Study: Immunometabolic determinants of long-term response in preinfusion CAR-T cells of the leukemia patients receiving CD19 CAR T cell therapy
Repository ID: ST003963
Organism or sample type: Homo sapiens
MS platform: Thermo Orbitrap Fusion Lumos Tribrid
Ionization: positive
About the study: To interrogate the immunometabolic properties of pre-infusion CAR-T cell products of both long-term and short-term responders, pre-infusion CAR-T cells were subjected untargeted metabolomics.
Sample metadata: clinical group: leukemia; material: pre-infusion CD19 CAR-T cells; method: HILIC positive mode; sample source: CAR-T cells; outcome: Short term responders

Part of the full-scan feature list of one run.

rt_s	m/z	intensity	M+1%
393	330.7881	9.4e4	-
393	114.8928	9.9e5	-
393	630.8222	9.3e5	19
393	514.8725	8.8e5	13
393	434.8677	8.7e5	-
393	504.8038	5.4e5	-
393	140.9363	5.4e5	-
393	602.7808	4.0e5	-
393	94.9295	3.7e5	-
393	604.7788	3.6e5	-
393	237.8916	3.5e5	-
393	728.7993	3.4e5	-
393	220.9016	2.3e5	-
393	335.8687	2.3e5	-
393	83.2228	2.0e5	-
393	166.9507	1.8e5	-
393	433.8458	1.8e5	-
393	206.9820	1.6e5	-
393	83.2243	1.6e5	-
393	666.7608	1.5e5	-
393	192.9665	1.5e5	-
393	116.8909	1.4e5	-
393	464.9051	1.4e5	-
393	472.8044	1.1e5	-
393	410.8227	1.1e5	-
393	337.8666	1.1e5	-
393	702.7547	9.7e4	-
393	83.7225	9.1e4	-
393	629.8003	8.9e4	-
393	397.1625	8.6e4	-
393	668.7594	8.5e4	-
394	392.9065	4.8e5	-
394	290.8839	4.3e5	-
394	372.8293	3.8e5	-
394	139.9146	3.8e5	-
394	462.9070	3.2e5	-
394	513.8776	2.6e5	-
394	268.9511	2.5e5	-
394	470.8063	2.4e5	-
394	366.9278	1.7e5	-
